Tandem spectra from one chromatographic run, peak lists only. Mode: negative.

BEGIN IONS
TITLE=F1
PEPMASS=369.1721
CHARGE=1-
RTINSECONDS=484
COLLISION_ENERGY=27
132.9826 20
146.8663 21
162.0203 34
165.0929 28
197.0057 26
253.0670 34
254.9799 22
256.9842 22
264.9883 23
267.9725 20
284.9985 21
296.9557 25
304.9519 24
304.9947 32
309.1646 20
311.1665 36
329.9700 21
369.1720 999
END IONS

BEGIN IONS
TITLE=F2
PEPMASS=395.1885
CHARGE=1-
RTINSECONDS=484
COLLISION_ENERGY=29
127.0753 101
166.9943 74
210.9959 96
216.9890 85
221.0802 81
225.1265 112
245.0209 122
291.0084 83
297.0104 81
304.9829 89
308.9967 89
310.9830 77
329.0063 94
356.9877 126
369.9870 76
376.9313 89
376.9730 103
395.1870 999
END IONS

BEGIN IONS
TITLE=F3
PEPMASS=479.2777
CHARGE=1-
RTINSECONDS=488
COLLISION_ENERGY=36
144.0355 134
168.0384 136
170.8829 186
172.8780 125
252.9873 153
253.2106 357
254.2198 999
255.2230 203
302.9836 158
316.9909 115
334.9810 139
352.9837 209
381.2739 136
390.9775 127
397.2714 183
440.9846 134
443.2766 363
444.2818 174
END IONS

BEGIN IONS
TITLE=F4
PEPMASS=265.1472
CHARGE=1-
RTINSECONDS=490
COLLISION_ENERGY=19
113.0988 20
116.9873 98
120.9939 53
135.1231 96
146.8705 22
190.9823 18
191.0112 27
198.9751 40
207.0068 41
216.9885 44
220.9821 32
221.1924 21
229.0040 27
244.9484 23
244.9837 52
246.9949 62
248.9976 47
265.1470 999
END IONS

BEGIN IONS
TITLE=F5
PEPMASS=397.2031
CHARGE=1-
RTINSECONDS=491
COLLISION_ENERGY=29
166.9934 96
217.1530 78
222.9819 80
228.9906 98
254.9857 115
273.0309 73
290.9889 181
300.9860 76
325.1855 74
325.2159 100
328.9696 88
328.9823 73
338.9851 67
340.9758 83
376.9809 113
378.9784 111
380.9924 73
397.2013 999
END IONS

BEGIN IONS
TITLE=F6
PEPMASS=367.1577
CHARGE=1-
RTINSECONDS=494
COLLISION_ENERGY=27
178.9953 85
186.9880 50
197.0105 41
216.9902 92
217.9899 42
238.2068 42
240.9863 47
242.9850 44
261.2157 53
266.9535 53
280.9861 56
298.9679 53
301.0180 44
303.9919 40
309.1736 43
310.1300 47
340.9692 46
367.1586 999
END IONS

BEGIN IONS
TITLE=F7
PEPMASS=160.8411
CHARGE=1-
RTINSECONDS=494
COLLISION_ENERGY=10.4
116.9253 153
118.0288 206
118.8965 121
160.8394 999
END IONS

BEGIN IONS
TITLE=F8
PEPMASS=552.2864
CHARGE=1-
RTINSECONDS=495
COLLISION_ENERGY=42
168.0391 62
173.0157 20
224.0668 146
242.0768 37
277.2162 632
278.1794 22
278.2178 140
279.2318 999
280.2340 177
390.9796 28
END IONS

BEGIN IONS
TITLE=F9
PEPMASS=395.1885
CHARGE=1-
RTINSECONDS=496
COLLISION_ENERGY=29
123.0676 135
149.0937 142
170.9827 110
203.1384 114
204.9678 112
223.0011 118
228.9839 165
281.0612 176
290.9860 279
325.2219 194
326.9933 130
328.9836 187
334.9965 128
338.9732 128
356.9770 163
358.9986 112
378.9798 198
395.1862 999
END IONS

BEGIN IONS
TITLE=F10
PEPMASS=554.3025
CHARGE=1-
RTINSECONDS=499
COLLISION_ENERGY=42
224.0685 45
277.2151 49
279.2317 999
280.2335 175
281.2331 26
END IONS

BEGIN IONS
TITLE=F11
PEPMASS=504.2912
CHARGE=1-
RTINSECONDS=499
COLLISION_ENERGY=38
152.9962 40
168.0417 121
176.0801 26
224.0674 125
227.1994 690
228.2038 164
229.2075 51
247.9825 22
279.2323 999
280.2354 235
284.9907 21
295.0011 30
319.9844 32
327.9861 25
340.9821 29
END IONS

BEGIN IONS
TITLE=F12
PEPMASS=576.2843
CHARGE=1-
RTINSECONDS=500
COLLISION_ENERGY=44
152.9950 357
168.0409 361
224.0696 886
242.0743 180
250.9940 146
257.2234 240
262.9857 120
267.0165 152
299.2564 176
301.2169 723
302.9847 126
303.2327 999
304.2156 276
304.2356 463
308.9875 115
326.9876 196
336.9888 174
450.9853 116
END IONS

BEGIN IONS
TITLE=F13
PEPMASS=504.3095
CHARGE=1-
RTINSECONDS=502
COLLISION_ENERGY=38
152.9966 48
168.0435 51
224.0381 46
224.0661 72
227.2006 296
228.2021 39
279.2306 999
280.2357 208
281.2259 31
340.9865 27
372.9866 24
END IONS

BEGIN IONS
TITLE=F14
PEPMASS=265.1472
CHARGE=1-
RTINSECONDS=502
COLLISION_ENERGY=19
116.9718 41
159.0006 25
163.0104 43
178.9874 53
180.0609 32
194.0755 33
196.9862 49
216.9740 51
216.9890 55
222.9168 33
224.9918 65
226.9913 32
228.9882 27
229.8795 29
244.9805 25
245.9747 53
248.9923 35
265.1468 999
END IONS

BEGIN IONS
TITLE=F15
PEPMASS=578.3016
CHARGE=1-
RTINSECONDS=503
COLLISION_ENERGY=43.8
113.8609 53
152.9939 167
168.0113 51
168.0406 308
224.0665 329
231.2084 54
242.0799 194
254.9854 84
259.2431 60
278.9823 64
301.2163 86
303.1967 162
303.2310 999
304.2023 95
304.2366 250
305.2224 54
314.9897 59
356.9894 80
END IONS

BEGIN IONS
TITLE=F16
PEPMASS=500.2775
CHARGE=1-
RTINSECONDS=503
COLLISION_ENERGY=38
140.0081 33
152.9904 30
168.0423 50
196.0376 55
214.0493 21
224.0680 125
227.2003 999
228.2041 165
242.0793 25
277.2159 78
278.2173 24
279.2316 384
303.2318 95
END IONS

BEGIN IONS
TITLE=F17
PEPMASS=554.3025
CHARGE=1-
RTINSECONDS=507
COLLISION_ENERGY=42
168.0430 24
224.0674 67
242.0786 21
279.2319 999
280.2344 170
END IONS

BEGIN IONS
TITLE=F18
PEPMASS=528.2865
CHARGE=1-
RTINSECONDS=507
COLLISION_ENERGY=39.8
152.9962 32
168.0417 53
224.0678 114
225.0707 28
242.0765 38
253.2163 999
254.1971 35
254.2207 160
255.2319 613
256.2340 118
303.2278 37
END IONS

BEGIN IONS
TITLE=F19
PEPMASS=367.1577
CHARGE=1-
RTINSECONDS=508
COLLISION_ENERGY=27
154.9927 42
161.0159 49
165.0785 54
204.9874 55
220.0098 50
259.9728 42
287.9806 55
302.9356 51
309.1610 69
311.1127 49
311.1685 54
326.9840 82
328.9810 52
331.0149 44
346.9843 72
347.0414 75
348.9415 42
367.1563 999
END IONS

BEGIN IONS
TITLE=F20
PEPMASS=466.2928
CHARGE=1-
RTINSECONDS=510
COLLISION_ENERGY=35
125.0607 28
152.9952 34
168.0406 69
169.0262 31
224.0654 56
225.0695 29
241.2155 999
242.0746 39
242.2196 192
272.9890 26
278.9815 27
302.9888 27
305.0051 27
331.2257 658
332.2313 128
337.9800 43
428.9778 32
431.3156 54
END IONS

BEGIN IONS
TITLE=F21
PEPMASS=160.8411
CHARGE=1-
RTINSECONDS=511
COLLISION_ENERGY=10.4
116.9302 56
117.0471 119
160.8400 999
END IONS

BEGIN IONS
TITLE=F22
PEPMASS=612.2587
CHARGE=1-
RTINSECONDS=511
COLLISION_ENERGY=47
152.9932 748
154.8996 829
229.1579 682
267.0044 636
279.2269 964
294.9678 644
302.9774 657
314.9867 992
326.9922 700
352.9816 639
364.9861 999
367.9839 860
388.9853 744
391.0002 611
402.9836 918
405.9304 648
418.9887 628
526.9508 619
END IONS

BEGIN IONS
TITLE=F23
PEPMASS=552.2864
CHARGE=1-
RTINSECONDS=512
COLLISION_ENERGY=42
152.9950 25
168.0421 40
224.0681 85
279.2327 999
280.2350 178
END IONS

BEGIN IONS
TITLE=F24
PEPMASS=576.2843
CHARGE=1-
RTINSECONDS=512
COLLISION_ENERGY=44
152.9944 132
168.0409 166
205.1896 29
224.0679 431
225.0716 26
242.0779 119
259.2099 20
259.2414 92
301.2158 45
302.2198 27
303.2305 999
304.2342 228
END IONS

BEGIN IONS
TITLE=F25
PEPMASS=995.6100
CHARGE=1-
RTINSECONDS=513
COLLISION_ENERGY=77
140.0101 105
152.9928 30
166.0257 21
196.0376 212
214.0450 31
224.0694 29
227.1998 119
241.2174 36
253.1915 22
253.2198 31
255.2305 284
256.2358 62
279.2311 999
280.2341 188
281.2430 83
303.2323 124
304.2260 20
END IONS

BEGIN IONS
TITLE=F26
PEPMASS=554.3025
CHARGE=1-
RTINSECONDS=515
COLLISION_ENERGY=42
152.9938 32
168.0417 35
224.0680 90
242.0824 23
279.2325 999
280.2346 208
END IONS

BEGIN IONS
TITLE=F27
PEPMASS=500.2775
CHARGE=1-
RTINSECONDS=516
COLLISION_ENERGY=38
122.9754 27
140.0110 55
152.9920 45
168.0428 62
196.0373 43
224.0643 63
227.1996 91
279.2309 999
303.2323 96
304.2331 29
END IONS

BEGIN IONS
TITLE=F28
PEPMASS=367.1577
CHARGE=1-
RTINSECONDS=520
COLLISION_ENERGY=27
114.9993 56
116.9982 80
122.9901 83
128.9931 69
140.9803 55
142.9821 71
194.9872 80
203.0121 100
242.9810 63
278.2436 58
280.9805 50
290.9847 86
310.9285 90
328.9871 89
340.9861 63
350.9883 65
351.2563 125
367.1581 999
END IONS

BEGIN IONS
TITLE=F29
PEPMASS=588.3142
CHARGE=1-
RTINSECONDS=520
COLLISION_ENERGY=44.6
148.9966 117
152.9938 271
168.0428 407
204.9922 135
224.0684 454
231.2118 125
256.2284 150
282.9727 95
303.2321 999
304.2381 112
324.9892 111
326.9641 96
326.9892 132
351.9936 100
380.9762 106
392.9780 121
396.9763 94
441.9838 95
END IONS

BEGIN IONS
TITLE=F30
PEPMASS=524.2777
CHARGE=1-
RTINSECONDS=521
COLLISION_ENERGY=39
114.0306 72
135.1151 110
139.9992 90
147.1156 100
152.9924 101
153.9979 76
168.0385 71
196.0388 260
224.0680 458
231.2072 105
241.2177 197
242.0795 99
253.2161 999
255.2336 79
256.2030 76
283.2392 78
303.2327 442
376.9787 99
END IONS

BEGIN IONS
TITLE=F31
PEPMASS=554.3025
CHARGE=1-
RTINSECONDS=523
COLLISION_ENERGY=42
152.9958 36
168.0421 46
224.0676 71
279.2324 999
280.1943 23
280.2361 220
281.2458 47
END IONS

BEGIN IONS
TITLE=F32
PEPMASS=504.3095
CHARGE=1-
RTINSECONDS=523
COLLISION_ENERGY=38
152.9959 43
168.0389 46
224.0668 58
242.0797 24
279.2327 999
280.2341 174
281.2458 39
END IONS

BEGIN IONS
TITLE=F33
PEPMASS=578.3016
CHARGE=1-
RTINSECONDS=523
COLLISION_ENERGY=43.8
122.9815 34
152.9946 124
163.0735 48
168.0397 276
177.1617 67
205.1971 51
224.0685 377
225.0603 56
231.1801 36
242.0774 141
243.0829 31
259.2434 119
303.2319 999
304.2345 261
305.2445 127
306.2459 42
372.9789 35
376.9788 39
END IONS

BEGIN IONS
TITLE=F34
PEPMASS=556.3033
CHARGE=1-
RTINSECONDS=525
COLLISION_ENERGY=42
152.9953 40
168.0432 73
224.0679 123
225.0680 44
242.0792 36
279.1857 30
279.2315 999
280.2351 257
281.2470 382
282.2497 81
END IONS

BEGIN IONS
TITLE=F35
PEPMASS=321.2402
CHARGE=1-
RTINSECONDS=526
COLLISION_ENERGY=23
134.9728 380
137.0754 329
140.9808 255
161.0207 233
166.9773 381
183.0116 387
197.0257 999
198.0348 238
209.0929 788
210.0992 429
212.0470 571
214.9927 287
216.9885 318
223.0000 231
282.9783 487
282.9973 405
302.9889 308
303.2151 517
END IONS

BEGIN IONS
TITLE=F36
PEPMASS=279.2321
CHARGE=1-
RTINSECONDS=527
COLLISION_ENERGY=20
112.9849 91
130.0390 55
130.9857 68
133.0260 47
202.0237 101
210.9990 118
211.0392 162
213.0044 78
214.9931 142
225.1111 120
228.9924 53
232.9783 43
233.1485 92
235.0130 46
239.0235 204
240.9915 207
261.2211 53
279.2331 999
END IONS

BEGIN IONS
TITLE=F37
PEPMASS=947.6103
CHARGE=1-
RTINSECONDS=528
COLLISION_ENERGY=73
140.0112 42
196.0370 128
214.0454 33
255.2318 999
256.2346 227
END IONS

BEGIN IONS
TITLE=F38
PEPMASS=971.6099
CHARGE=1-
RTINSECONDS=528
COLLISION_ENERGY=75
140.0105 126
152.9766 26
196.0378 235
214.0494 67
224.0658 37
255.2311 524
256.2342 93
257.2374 34
279.2307 467
280.2347 101
281.2474 999
282.2076 35
282.2495 142
END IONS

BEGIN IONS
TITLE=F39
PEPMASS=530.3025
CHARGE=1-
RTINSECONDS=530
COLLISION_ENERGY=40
168.0424 30
224.0683 57
255.2325 999
255.3145 32
256.2363 225
END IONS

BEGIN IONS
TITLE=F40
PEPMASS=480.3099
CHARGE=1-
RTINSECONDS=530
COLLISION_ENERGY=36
168.0427 24
224.0686 68
255.2334 999
256.2359 187
END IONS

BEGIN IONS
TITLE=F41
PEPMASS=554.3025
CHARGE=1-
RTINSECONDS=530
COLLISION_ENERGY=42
152.9946 39
168.0410 59
224.0674 99
225.0714 21
242.0781 31
279.2327 999
280.2355 176
281.2466 228
282.2512 46
END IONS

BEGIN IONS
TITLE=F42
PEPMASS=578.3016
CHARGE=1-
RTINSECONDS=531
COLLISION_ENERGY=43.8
152.0814 41
152.9934 97
153.0231 56
168.0410 274
179.1829 43
224.0678 420
231.1906 45
231.2075 121
242.0780 147
259.2419 161
260.2481 43
303.1743 68
303.2312 999
304.1933 50
304.2341 170
305.2453 369
306.2545 48
321.0105 41
END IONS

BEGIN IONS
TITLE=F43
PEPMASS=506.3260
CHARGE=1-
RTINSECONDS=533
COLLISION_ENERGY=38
152.9939 43
156.9900 24
168.0434 71
224.0692 74
279.2342 53
281.2480 999
282.2129 25
282.2495 153
356.9364 22
END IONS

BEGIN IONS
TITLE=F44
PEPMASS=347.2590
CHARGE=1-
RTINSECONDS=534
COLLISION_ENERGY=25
112.0831 376
117.0019 390
127.9849 444
130.0271 549
161.0025 418
175.0470 425
201.1176 637
210.9635 762
216.9834 636
226.9877 405
234.9918 999
240.9924 392
267.0154 636
278.9642 411
288.9748 634
300.9882 576
328.9838 828
333.9839 405
END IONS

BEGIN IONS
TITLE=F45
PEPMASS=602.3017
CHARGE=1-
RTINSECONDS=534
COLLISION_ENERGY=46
108.9030 124
133.1024 102
135.1135 181
147.1028 117
147.1156 146
154.9992 122
168.0435 320
224.0683 999
229.1952 150
242.0800 255
283.2437 159
315.9395 138
327.1972 93
327.2342 162
329.2486 594
354.9801 221
396.9373 114
487.1972 91
END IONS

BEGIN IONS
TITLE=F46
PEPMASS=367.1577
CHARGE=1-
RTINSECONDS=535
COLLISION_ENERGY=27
104.0361 162
111.0753 92
130.9884 87
159.9229 104
178.9883 112
200.9912 119
214.9915 98
240.9703 87
244.9639 125
278.9867 105
280.9986 89
288.9818 144
308.9762 196
322.9916 108
328.9695 105
330.9742 105
346.9757 103
367.1584 999
END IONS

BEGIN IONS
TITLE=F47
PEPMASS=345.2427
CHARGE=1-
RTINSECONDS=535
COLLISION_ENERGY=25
111.0423 554
128.9936 326
192.9555 539
200.9793 562
216.9835 585
218.9873 700
223.0162 430
232.9836 334
246.9801 331
267.0059 344
269.1542 534
270.9514 456
276.9650 339
304.9833 999
306.9811 566
307.9854 379
317.9790 408
326.9829 660
END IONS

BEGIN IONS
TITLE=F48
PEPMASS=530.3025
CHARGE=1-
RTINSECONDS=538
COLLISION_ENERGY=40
152.9941 22
168.0435 30
224.0692 71
242.0776 21
255.2329 999
256.2372 204
257.2409 20
END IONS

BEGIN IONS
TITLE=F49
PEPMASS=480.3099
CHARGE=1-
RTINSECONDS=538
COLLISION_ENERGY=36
168.0421 28
224.0685 75
242.0801 27
255.2325 999
256.2356 209
END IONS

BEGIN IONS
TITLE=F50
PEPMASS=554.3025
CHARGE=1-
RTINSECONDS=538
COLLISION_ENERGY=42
152.9944 62
168.0406 110
224.0379 24
224.0684 190
225.0698 22
243.0831 25
279.2327 965
280.2358 181
281.2478 999
282.2506 190
END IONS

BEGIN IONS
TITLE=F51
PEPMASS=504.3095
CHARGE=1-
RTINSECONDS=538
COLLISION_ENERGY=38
152.9942 90
168.0426 144
224.0679 138
225.0683 30
242.0788 26
279.2328 956
280.2341 133
281.2481 999
282.2513 148
END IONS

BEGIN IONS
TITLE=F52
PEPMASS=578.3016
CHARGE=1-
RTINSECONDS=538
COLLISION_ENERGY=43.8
122.9831 65
152.9944 129
168.0420 298
205.1942 107
224.0678 779
225.0629 82
231.2092 65
242.0799 177
259.2434 79
303.1729 56
303.2325 732
304.2379 197
305.1957 95
305.2476 999
306.2509 218
357.0166 87
396.9657 54
404.9696 59
END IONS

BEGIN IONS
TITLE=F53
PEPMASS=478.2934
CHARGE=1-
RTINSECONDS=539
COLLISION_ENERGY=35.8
152.9943 27
168.0418 40
224.0686 77
255.2330 999
256.2359 189
281.2480 32
END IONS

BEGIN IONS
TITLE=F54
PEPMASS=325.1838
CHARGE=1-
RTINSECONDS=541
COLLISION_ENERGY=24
119.0471 25
149.0008 19
182.9740 34
183.0121 472
184.0146 125
184.9913 23
185.0095 61
197.0273 129
198.0308 73
211.0403 24
212.0513 27
218.9995 21
226.0632 19
240.9917 17
261.2213 32
284.9730 18
308.9783 21
325.1841 999
END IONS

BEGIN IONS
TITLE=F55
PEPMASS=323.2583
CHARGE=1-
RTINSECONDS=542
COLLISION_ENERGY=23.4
116.9947 39
154.9928 26
163.0156 35
170.0005 41
183.0112 999
184.0191 243
185.0010 50
192.9865 30
197.0275 218
198.0347 162
199.0200 48
201.0222 28
211.0290 34
239.0769 26
240.0694 33
258.9807 30
266.0155 27
278.9876 31
END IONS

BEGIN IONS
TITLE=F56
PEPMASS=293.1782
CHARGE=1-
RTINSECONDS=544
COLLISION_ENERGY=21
132.9899 39
140.9980 54
169.0036 70
178.0621 48
182.0945 40
195.0021 52
206.9620 52
212.9822 54
228.9887 80
244.9673 71
249.1846 78
254.9673 46
255.9895 46
256.9886 45
266.9817 61
267.2206 56
272.9946 52
293.1783 999
END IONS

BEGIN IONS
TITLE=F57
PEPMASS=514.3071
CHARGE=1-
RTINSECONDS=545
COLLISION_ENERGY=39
109.9771 39
152.9942 164
168.0420 999
224.0681 604
225.0715 112
239.2367 854
240.2408 98
241.2142 127
242.2158 40
375.2302 107
377.2433 249
378.2484 43
395.2558 50
464.3127 269
465.2852 54
465.3192 166
466.3297 405
467.3263 158
END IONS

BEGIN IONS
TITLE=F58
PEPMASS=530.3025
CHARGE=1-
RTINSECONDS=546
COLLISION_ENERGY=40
168.0426 30
224.0682 68
255.2329 999
255.3152 36
256.2366 173
END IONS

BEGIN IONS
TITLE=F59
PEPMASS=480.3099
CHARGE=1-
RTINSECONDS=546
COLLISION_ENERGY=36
152.9915 38
168.0448 29
224.0694 77
242.0784 29
255.2330 999
256.2367 309
283.2669 27
END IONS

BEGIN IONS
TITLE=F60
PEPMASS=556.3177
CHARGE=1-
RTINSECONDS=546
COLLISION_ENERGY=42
152.9958 32
168.0427 43
224.0699 59
242.0777 20
279.2314 33
281.2488 999
282.2512 216
END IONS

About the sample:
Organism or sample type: Homo sapiens
Mass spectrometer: Agilent 6550 QTOF
Sample: method: RPLC negative mode; material: follicular fluid; clinical group: unexplained infertility; sample source: Follicular fluid; fertility status: UI
Data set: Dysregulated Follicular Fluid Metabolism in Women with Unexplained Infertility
